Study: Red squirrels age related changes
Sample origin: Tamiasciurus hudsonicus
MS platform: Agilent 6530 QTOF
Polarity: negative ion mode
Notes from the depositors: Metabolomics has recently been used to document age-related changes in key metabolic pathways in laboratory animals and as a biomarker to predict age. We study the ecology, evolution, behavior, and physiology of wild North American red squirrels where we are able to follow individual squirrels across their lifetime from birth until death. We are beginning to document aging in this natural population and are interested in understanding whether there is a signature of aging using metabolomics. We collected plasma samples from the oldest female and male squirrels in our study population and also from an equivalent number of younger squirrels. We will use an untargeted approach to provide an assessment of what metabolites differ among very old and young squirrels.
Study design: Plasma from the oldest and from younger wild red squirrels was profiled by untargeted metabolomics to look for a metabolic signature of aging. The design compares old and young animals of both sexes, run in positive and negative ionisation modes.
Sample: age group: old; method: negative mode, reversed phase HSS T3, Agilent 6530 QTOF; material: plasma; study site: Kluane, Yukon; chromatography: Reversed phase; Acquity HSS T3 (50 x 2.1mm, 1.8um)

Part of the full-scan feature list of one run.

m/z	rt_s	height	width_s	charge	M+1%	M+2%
637.506	1557	1.8e3	6	-	-	-
995.600	1559	2.3e3	15	1	33	-
944.570	1559	2.6e3	10	1	74	41
115.955	1559	1.3e3	15	-	-	-
984.566	1560	1.8e3	16	1	58	-
994.597	1560	4.1e3	13	-	-	-
159.945	1560	1.5e3	16	-	-	-
848.595	1561	6.3e3	14	1	54	50
916.582	1561	3.6e3	14	1	52	57
207.923	1561	2.4e3	20	-	-	-
928.615	1561	2.2e3	15	-	-	-
348.949	1561	1.7e3	7	1	35	-
883.616	1561	1.5e3	5	-	-	-
362.947	1561	2.8e3	23	1	39	-
882.625	1561	2.4e3	6	-	-	-
205.840	1561	2.4e3	22	-	-	-
207.835	1561	2.2e3	5	-	-	-
231.931	1562	2.3e3	25	-	-	-
197.808	1562	1.6e3	27	-	-	-
794.564	1562	1.4e3	6	1	62	-
700.609	1562	2.7e3	11	1	50	-
242.943	1562	1.4e3	27	-	-	-
690.582	1563	4.3e3	7	1	44	-
786.556	1564	3.3e3	7	1	72	28
687.525	1564	1.3e3	6	-	-	-
677.492	1565	3.3e3	7	1	42	45
843.653	1565	2.9e3	7	1	56	22
850.609	1565	1.9e3	4	-	-	-
692.579	1565	1.8e3	9	1	49	-
842.627	1566	2.2e3	6	-	-	-
995.591	1566	1.4e3	8	-	-	-
671.601	1566	2.7e3	7	1	33	-
888.565	1567	1.5e3	34	-	-	-
348.954	1567	1.4e3	9	-	-	-
885.549	1567	1.4e3	10	1	63	-
890.554	1567	1.3e3	11	1	54	36
754.574	1567	7.4e3	10	1	46	-
822.568	1567	2.3e3	10	-	-	-
352.918	1567	1.5e3	23	-	-	-
159.949	1567	1.5e3	4	-	-	-
